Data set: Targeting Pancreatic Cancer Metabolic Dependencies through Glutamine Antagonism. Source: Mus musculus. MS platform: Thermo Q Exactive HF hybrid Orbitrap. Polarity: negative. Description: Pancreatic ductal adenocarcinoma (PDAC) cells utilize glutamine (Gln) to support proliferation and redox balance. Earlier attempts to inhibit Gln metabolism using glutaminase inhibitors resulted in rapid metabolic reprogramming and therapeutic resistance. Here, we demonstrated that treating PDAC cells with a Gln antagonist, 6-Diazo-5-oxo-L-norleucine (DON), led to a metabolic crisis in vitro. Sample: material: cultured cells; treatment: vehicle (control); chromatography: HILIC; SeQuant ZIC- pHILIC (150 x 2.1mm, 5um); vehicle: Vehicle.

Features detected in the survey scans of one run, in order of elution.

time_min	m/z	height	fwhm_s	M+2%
13.81	78.9450	1.6e5	8	-
13.81	564.7988	1.2e5	6	-
13.81	158.9243	1.2e5	27	-
13.81	121.9414	7.6e4	17	-
13.81	78.0396	6.7e4	9	-
13.81	454.8371	5.3e4	49	-
13.81	118.9505	3.7e4	24	-
13.81	330.0588	2.8e4	12	-
13.81	326.9875	2.6e4	14	-
13.83	685.0046	4.9e4	15	-
13.83	323.0273	3.7e4	19	-
13.85	564.8072	1.4e5	8	-
13.85	121.8978	5.9e4	15	-
13.85	78.0175	4.3e4	10	-
13.85	78.0408	3.7e4	10	-
13.85	587.0273	3.1e4	13	-
13.87	565.2830	8.2e4	6	-
13.87	194.9961	4.9e4	20	-
13.87	78.0402	4.7e4	8	-
13.89	78.9704	1.8e5	13	-
13.89	423.1602	3.9e4	34	-
13.92	255.9121	6.3e4	67	-
13.92	121.9416	5.3e4	23	-
13.92	256.9167	2.6e4	62	-
13.94	394.8449	1.9e5	36	-
13.94	356.8606	6.3e4	68	-
13.96	78.0284	4.5e4	19	-
13.98	78.0387	5.3e4	8	-
13.98	121.8951	5.3e4	9	-
13.98	121.9391	4.0e4	6	-
13.98	403.1394	4.0e4	19	-
13.98	78.0159	3.4e4	9	-
14.00	189.0508	1.2e5	11	-
14.00	238.8986	3.2e4	48	-
14.02	94.9631	6.8e4	13	-
14.02	121.8982	5.0e4	5	-
14.02	256.9093	4.8e4	35	-
14.02	91.0055	4.0e4	13	-
14.02	78.0180	3.5e4	5	-
14.02	542.9265	3.5e4	14	-
14.02	115.0028	3.1e4	10	-
14.02	490.9859	2.7e4	18	-
14.04	78.0169	5.1e4	13	-
14.04	237.9014	4.9e4	70	-
14.04	500.9701	3.7e4	15	-
14.04	476.8188	3.0e4	27	-
14.04	95.9748	2.6e4	29	-
14.06	532.9425	5.4e4	13	-
14.06	315.8786	3.9e4	58	-
14.06	487.6721	3.3e4	18	-
14.06	236.9695	2.7e4	27	-
14.09	94.9964	7.4e4	23	-
14.09	319.0427	6.8e4	28	-
14.09	121.9403	5.6e4	8	-
14.09	176.9783	5.5e4	20	-
14.09	78.0164	5.4e4	6	-
14.09	403.1428	4.7e4	13	-
14.09	254.9877	3.2e4	19	-
14.09	369.9757	3.1e4	16	-
14.09	236.9674	2.9e4	10	-
14.09	313.0433	2.7e4	18	-
14.11	470.9865	6.2e4	17	-
14.11	121.8956	4.2e4	5	-
14.11	157.1225	3.2e4	40	-
14.11	402.8449	3.2e4	13	-
14.11	172.9571	2.9e4	13	-
14.13	392.8681	8.9e4	18	-
14.13	373.9831	3.6e4	17	-
14.13	349.0532	3.5e4	26	-
14.13	480.9707	2.6e4	18	-
14.15	121.9194	6.2e4	6	-
14.15	478.9202	5.3e4	17	-
14.15	78.0285	3.6e4	6	-
14.15	118.9505	3.5e4	12	-
14.15	174.9369	3.3e4	23	-
14.15	536.0352	2.7e4	10	-
14.17	338.9879	8.2e4	14	-
14.17	496.9307	3.5e4	17	-
14.19	398.9541	1.2e5	13	-
14.19	94.9625	7.6e4	36	-
14.19	476.9568	6.8e4	16	-
14.19	158.9247	5.4e4	17	-
14.19	501.0399	5.1e4	11	-
14.19	121.8976	4.9e4	12	-
14.19	429.0195	4.4e4	16	-
14.19	476.9316	4.4e4	14	-
14.19	300.9780	3.1e4	17	-
14.22	96.9852	1.8e5	11	-
14.22	378.9802	1.1e5	17	-
14.22	132.8666	8.9e4	44	-
14.22	380.9440	8.5e4	13	-
14.22	336.9991	7.5e4	18	-
14.22	199.0003	7.1e4	14	-
14.22	175.0350	4.9e4	12	-
14.22	121.9432	4.5e4	7	-
14.22	78.0291	3.4e4	14	-
14.22	487.6809	3.2e4	18	-
14.24	259.0966	1.3e5	14	-
14.24	94.9959	7.6e4	16	-
14.24	78.0404	3.8e4	13	-
